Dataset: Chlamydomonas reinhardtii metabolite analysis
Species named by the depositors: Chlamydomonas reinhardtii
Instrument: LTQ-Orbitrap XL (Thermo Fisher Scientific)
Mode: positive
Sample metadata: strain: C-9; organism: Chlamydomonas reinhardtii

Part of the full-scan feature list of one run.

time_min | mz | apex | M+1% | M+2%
1.48 | 378.035 | 1.1e6 | - | -
1.48 | 548.609 | 3.5e5 | - | -
2.19 | 548.273 | 7.7e5 | - | -
3.05 | 378.035 | 9.6e5 | - | -
5.03 | 818.412 | 2.9e7 | 86 | -
5.03 | 821.405 | 2.3e7 | 90 | -
5.03 | 540.612 | 1.9e7 | 91 | -
5.03 | 832.397 | 7.6e6 | 96 | -
5.03 | 380.032 | 7.0e6 | 13 | 10
5.03 | 553.261 | 6.8e6 | 92 | -
5.03 | 1125.543 | 5.0e6 | 116 | -
5.03 | 350.117 | 4.4e6 | - | -
5.03 | 415.197 | 4.1e6 | 35 | -
5.03 | 415.448 | 4.0e6 | - | -
5.03 | 379.038 | 4.0e6 | 4 | 23
5.03 | 843.454 | 3.7e6 | 56 | -
5.03 | 607.265 | 3.5e6 | 32 | 18
5.03 | 547.936 | 3.0e6 | 88 | -
5.03 | 1619.822 | 2.5e6 | 106 | -
5.03 | 625.275 | 1.9e6 | 28 | -
5.03 | 411.454 | 1.9e6 | - | -
5.03 | 1114.552 | 1.8e6 | 117 | -
5.03 | 586.635 | 1.8e6 | 97 | -
5.03 | 411.203 | 1.6e6 | 58 | -
5.03 | 1080.218 | 1.4e6 | 175 | -
5.03 | 812.918 | 1.4e6 | - | -
5.03 | 235.175 | 1.2e6 | - | -
5.03 | 235.187 | 1.0e6 | - | -
5.03 | 612.289 | 1.0e6 | 3 | -
5.03 | 236.178 | 9.5e5 | - | -
5.03 | 235.176 | 7.5e5 | - | -
5.03 | 579.270 | 7.3e5 | 40 | -
5.03 | 810.380 | 6.9e5 | 85 | -
5.03 | 810.456 | 6.5e5 | 89 | -
5.03 | 534.936 | 6.5e5 | 74 | -
5.03 | 879.448 | 5.4e5 | 77 | -
5.03 | 641.270 | 5.4e5 | - | -
5.03 | 874.444 | 5.2e5 | 91 | -
5.03 | 609.307 | 5.2e5 | - | -
5.03 | 845.933 | 4.1e5 | 129 | -
